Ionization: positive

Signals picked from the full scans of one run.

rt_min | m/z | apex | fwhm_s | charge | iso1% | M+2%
0.06 | 102.093 | 1.7e1 | 5 | - | - | -
0.09 | 130.977 | 2.4e1 | 4 | - | - | -
0.11 | 114.970 | 8.9e0 | 4 | - | - | -
0.12 | 142.968 | 1.5e1 | 5 | - | - | -
0.14 | 102.096 | 2.0e1 | 10 | - | - | -
0.16 | 143.964 | 1.4e1 | 4 | - | - | -
0.18 | 139.968 | 1.7e1 | 7 | - | - | -
0.20 | 117.939 | 1.1e1 | 3 | - | - | -
0.25 | 142.967 | 1.7e1 | 6 | - | - | -
0.25 | 130.972 | 2.7e1 | 4 | - | - | -
0.28 | 128.960 | 2.0e1 | 6 | - | - | -
0.28 | 186.968 | 1.8e1 | 4 | - | - | -
0.30 | 186.960 | 1.6e1 | 4 | - | - | -
0.31 | 185.997 | 1.4e1 | 4 | - | - | -
0.31 | 241.893 | 1.1e1 | 5 | - | - | -
0.37 | 130.976 | 2.5e1 | 10 | - | - | -
0.38 | 201.011 | 9.1e0 | 6 | - | - | -
0.39 | 117.943 | 1.9e1 | 10 | - | - | -
0.40 | 128.957 | 2.1e1 | 5 | - | - | -
0.41 | 142.966 | 1.3e1 | 8 | - | - | -
0.43 | 155.008 | 2.7e1 | 4 | - | - | -
0.43 | 143.963 | 1.9e1 | 5 | - | - | -
0.44 | 130.972 | 2.7e1 | 12 | - | - | -
0.44 | 186.962 | 2.0e1 | 6 | - | - | -
0.45 | 158.969 | 4.5e1 | 11 | - | - | -
0.47 | 114.970 | 1.3e1 | 4 | - | - | -
0.49 | 145.966 | 8.9e0 | 3 | - | - | -
0.52 | 143.967 | 1.9e1 | 11 | - | - | -
0.52 | 102.098 | 1.7e1 | 13 | - | - | -
0.54 | 118.949 | 1.2e1 | 11 | - | - | -
0.55 | 112.964 | 1.0e1 | 4 | - | - | -
0.56 | 128.960 | 2.4e1 | 11 | - | - | -
0.60 | 114.969 | 9.1e0 | 4 | - | - | -
0.61 | 130.976 | 1.9e1 | 4 | - | - | -
0.62 | 117.941 | 2.0e1 | 6 | - | - | -
0.62 | 149.963 | 1.1e1 | 3 | - | - | -
0.63 | 155.009 | 2.6e1 | 6 | - | - | -
0.65 | 143.967 | 1.9e1 | 11 | - | - | -
0.70 | 105.009 | 3.2e1 | 5 | - | - | -
0.70 | 156.021 | 2.0e1 | 4 | - | - | -
0.71 | 327.906 | 5.2e1 | 4 | - | - | -
0.71 | 189.105 | 5.1e1 | 4 | - | - | -
0.71 | 869.844 | 4.9e1 | 3 | - | - | -
0.71 | 110.313 | 3.9e1 | 3 | - | - | -
0.71 | 868.853 | 3.7e1 | 4 | - | - | -
0.71 | 297.953 | 3.3e1 | 3 | - | - | -
0.71 | 133.005 | 3.0e1 | 4 | - | - | -
0.71 | 583.902 | 3.0e1 | 3 | - | - | -
0.71 | 367.885 | 3.0e1 | 3 | - | - | -
0.71 | 714.810 | 2.9e1 | 3 | - | - | -
0.71 | 115.996 | 2.8e1 | 3 | - | - | -
0.71 | 928.803 | 2.5e1 | 4 | - | - | -
0.71 | 398.848 | 2.2e1 | 4 | - | - | -
0.71 | 536.893 | 1.1e1 | 3 | - | - | -
0.72 | 755.859 | 5.8e1 | 3 | - | - | -
0.72 | 528.888 | 5.8e1 | 3 | - | - | -
0.72 | 452.910 | 5.6e1 | 4 | - | - | -
0.72 | 450.912 | 5.5e1 | 4 | - | - | -
0.72 | 611.899 | 5.3e1 | 3 | - | - | -
0.72 | 416.884 | 5.1e1 | 4 | - | - | -
0.72 | 483.865 | 4.8e1 | 4 | - | - | -
0.72 | 757.843 | 4.7e1 | 3 | - | - | -
0.72 | 497.926 | 4.5e1 | 3 | - | - | -
0.72 | 675.837 | 4.0e1 | 4 | - | - | -
0.72 | 242.009 | 3.9e1 | 4 | - | - | -
0.72 | 726.878 | 3.8e1 | 3 | - | - | -
0.72 | 752.882 | 2.6e1 | 3 | - | - | -
0.72 | 788.814 | 2.6e1 | 2 | - | - | -
0.72 | 145.950 | 2.0e1 | 2 | - | - | -
0.72 | 1129.749 | 1.6e1 | 3 | - | - | -
0.73 | 285.905 | 5.8e1 | 4 | - | - | -
0.73 | 442.888 | 5.7e1 | 3 | - | - | -
0.73 | 100.030 | 5.7e1 | 4 | - | - | -
0.73 | 529.877 | 5.3e1 | 4 | - | - | -
0.73 | 301.913 | 5.3e1 | 3 | - | - | -
0.73 | 451.915 | 4.7e1 | 4 | - | - | -
0.73 | 704.801 | 4.7e1 | 3 | - | - | -
0.73 | 731.768 | 4.4e1 | 3 | - | - | -
0.73 | 754.865 | 4.2e1 | 3 | - | - | -
0.73 | 263.949 | 4.0e1 | 5 | - | - | -
0.73 | 117.953 | 3.8e1 | 4 | - | - | -
0.73 | 787.821 | 3.5e1 | 3 | - | - | -
0.73 | 172.076 | 3.3e1 | 4 | - | - | -
0.73 | 840.862 | 2.2e1 | 3 | - | - | -
0.73 | 942.808 | 1.9e1 | 4 | - | - | -
0.73 | 1001.776 | 1.4e1 | 4 | - | - | -
0.74 | 584.901 | 4.4e1 | 3 | - | - | -
0.74 | 171.076 | 4.4e1 | 4 | - | - | -
0.74 | 153.957 | 1.5e1 | 4 | - | - | -
0.84 | 484.727 | 3.7e1 | 3 | - | - | -
0.92 | 115.044 | 3.4e1 | 4 | - | - | -
0.92 | 106.057 | 2.4e1 | 3 | - | - | -
0.93 | 1209.392 | 5.2e1 | 3 | - | - | -
0.93 | 109.032 | 4.9e1 | 2 | - | - | -
0.93 | 322.095 | 4.8e1 | 4 | - | - | -
0.93 | 189.049 | 3.6e1 | 3 | - | - | -
0.94 | 885.264 | 5.2e1 | 2 | - | - | -
0.94 | 432.184 | 4.9e1 | 3 | - | - | -
0.94 | 712.203 | 4.7e1 | 2 | - | - | -
0.94 | 525.674 | 4.2e1 | 4 | - | - | -
0.94 | 448.179 | 3.5e1 | 4 | - | - | -
0.94 | 883.777 | 2.7e1 | 2 | - | - | -
0.95 | 157.016 | 2.4e1 | 5 | - | - | -
0.96 | 1543.373 | 5.5e1 | 4 | - | - | -
0.96 | 1201.250 | 5.5e1 | 4 | - | - | -
0.96 | 805.196 | 5.3e1 | 9 | - | - | -
0.96 | 776.120 | 3.4e1 | 3 | - | - | -
0.96 | 396.051 | 2.8e1 | 7 | - | - | -
0.96 | 241.162 | 2.6e1 | 3 | - | - | -
0.97 | 965.190 | 4.2e1 | 3 | - | - | -
0.97 | 843.158 | 3.5e1 | 6 | - | - | -
0.97 | 1185.275 | 1.8e1 | 8 | - | - | -
0.98 | 169.024 | 3.9e1 | 4 | - | - | -
0.99 | 549.095 | 1.8e1 | 2 | - | - | -
1.00 | 222.955 | 2.5e1 | 3 | - | - | -
1.01 | 264.030 | 4.6e1 | 3 | - | - | -
1.01 | 325.124 | 3.2e1 | 8 | - | - | -
1.01 | 553.063 | 2.9e1 | 5 | - | - | -
1.01 | 219.035 | 1.5e1 | 4 | - | - | -
1.01 | 174.897 | 2.3e1 | 4 | - | - | -
1.01 | 898.105 | 1.4e1 | 4 | - | - | -
1.01 | 477.169 | 1.2e1 | 6 | - | - | -
1.01 | 109.033 | 8.1e0 | 10 | - | - | -
1.03 | 738.153 | 3.8e1 | 7 | - | - | -
1.03 | 499.123 | 3.5e1 | 6 | - | - | -
1.03 | 553.077 | 2.8e1 | 11 | - | - | -
1.03 | 519.020 | 2.4e1 | 2 | - | - | -
1.03 | 861.123 | 2.3e1 | 4 | - | - | -
1.04 | 463.079 | 3.6e1 | 4 | - | - | -
1.04 | 576.115 | 2.3e1 | 4 | - | - | -
1.04 | 120.070 | 1.6e1 | 4 | - | - | -
1.05 | 145.057 | 2.5e1 | 4 | - | - | -
1.05 | 494.034 | 2.2e1 | 5 | - | - | -
1.05 | 455.112 | 2.0e1 | 4 | - | - | -
1.05 | 432.184 | 1.3e1 | 4 | - | - | -
1.05 | 106.056 | 8.1e0 | 5 | - | - | -
1.06 | 276.001 | 2.9e1 | 7 | - | - | -
1.06 | 354.113 | 2.3e1 | 6 | - | - | -
1.06 | 509.029 | 1.8e1 | 3 | - | - | -
1.06 | 530.081 | 1.3e1 | 4 | - | - | -
1.07 | 518.034 | 1.7e1 | 4 | - | - | -
1.07 | 777.122 | 1.5e1 | 3 | - | - | -
1.07 | 397.055 | 1.8e1 | 4 | - | - | -
1.08 | 463.070 | 2.7e1 | 5 | - | - | -
1.08 | 293.068 | 1.6e1 | 3 | - | - | -
1.08 | 306.009 | 1.3e1 | 3 | - | - | -
1.09 | 264.031 | 3.3e1 | 3 | - | - | -
1.09 | 335.074 | 2.3e1 | 4 | - | - | -
1.09 | 113.973 | 1.0e1 | 4 | - | - | -
1.10 | 396.045 | 4.8e1 | 11 | - | - | -
1.10 | 145.052 | 1.5e1 | 7 | - | - | -
1.11 | 230.996 | 3.2e1 | 5 | - | - | -
1.12 | 116.079 | 9.1e0 | 3 | - | - | -
1.12 | 265.026 | 3.9e1 | 7 | - | - | -
1.12 | 138.065 | 2.4e1 | 7 | - | - | -
1.12 | 116.042 | 1.0e1 | 3 | - | - | -
1.12 | 110.012 | 9.1e0 | 8 | - | - | -
1.13 | 276.006 | 3.1e1 | 6 | - | - | -
1.13 | 102.059 | 1.7e1 | 5 | - | - | -
1.14 | 433.031 | 1.2e1 | 5 | - | - | -
1.15 | 189.046 | 2.5e1 | 4 | - | - | -
1.15 | 305.149 | 1.6e1 | 7 | - | - | -
1.16 | 247.054 | 5.8e1 | 3 | - | - | -
1.16 | 495.017 | 1.9e1 | 7 | - | - | -
1.16 | 229.974 | 1.4e1 | 4 | - | - | -
1.16 | 333.984 | 1.3e1 | 3 | - | - | -
1.16 | 501.035 | 1.0e1 | 3 | - | - | -
1.17 | 113.968 | 1.3e1 | 7 | - | - | -
1.18 | 264.029 | 2.2e1 | 5 | - | - | -
1.18 | 219.032 | 1.0e1 | 4 | - | - | -
1.19 | 231.000 | 3.8e1 | 10 | - | - | -
1.21 | 543.133 | 4.8e1 | 3 | - | - | -
1.22 | 325.054 | 4.0e1 | 6 | - | - | -
1.23 | 363.013 | 4.5e1 | 4 | - | - | -
1.23 | 141.966 | 2.5e1 | 13 | - | - | -
1.23 | 123.054 | 2.0e1 | 3 | - | - | -
1.23 | 101.026 | 1.2e1 | 4 | - | - | -
1.23 | 268.949 | 1.2e1 | 3 | - | - | -
1.24 | 133.039 | 1.7e1 | 5 | - | - | -
1.24 | 110.014 | 8.1e0 | 8 | - | - | -
1.26 | 115.043 | 2.5e1 | 5 | - | - | -
1.26 | 348.074 | 1.6e1 | 4 | - | - | -
1.27 | 452.001 | 1.0e1 | 4 | - | - | -
1.28 | 123.051 | 2.4e1 | 4 | - | - | -
1.28 | 155.007 | 1.1e1 | 5 | - | - | -
1.28 | 184.076 | 9.1e0 | 5 | - | - | -
1.29 | 245.121 | 2.1e1 | 4 | - | - | -
1.29 | 128.959 | 1.4e1 | 3 | - | - | -
1.29 | 102.096 | 1.4e1 | 13 | - | - | -
1.29 | 305.139 | 1.1e1 | 4 | - | - | -
1.29 | 306.007 | 1.1e1 | 5 | - | - | -
1.29 | 611.069 | 9.2e0 | 3 | - | - | -
1.30 | 514.142 | 4.5e1 | 3 | - | - | -
1.31 | 543.136 | 3.3e1 | 3 | - | - | -
1.31 | 189.049 | 3.1e1 | 11 | - | - | -
1.31 | 423.990 | 8.5e0 | 4 | - | - | -
1.32 | 460.212 | 4.4e1 | 3 | - | - | -
1.32 | 115.046 | 2.8e1 | 17 | - | - | -
1.32 | 101.031 | 2.4e1 | 4 | - | - | -
1.32 | 744.096 | 1.8e1 | 5 | - | - | -
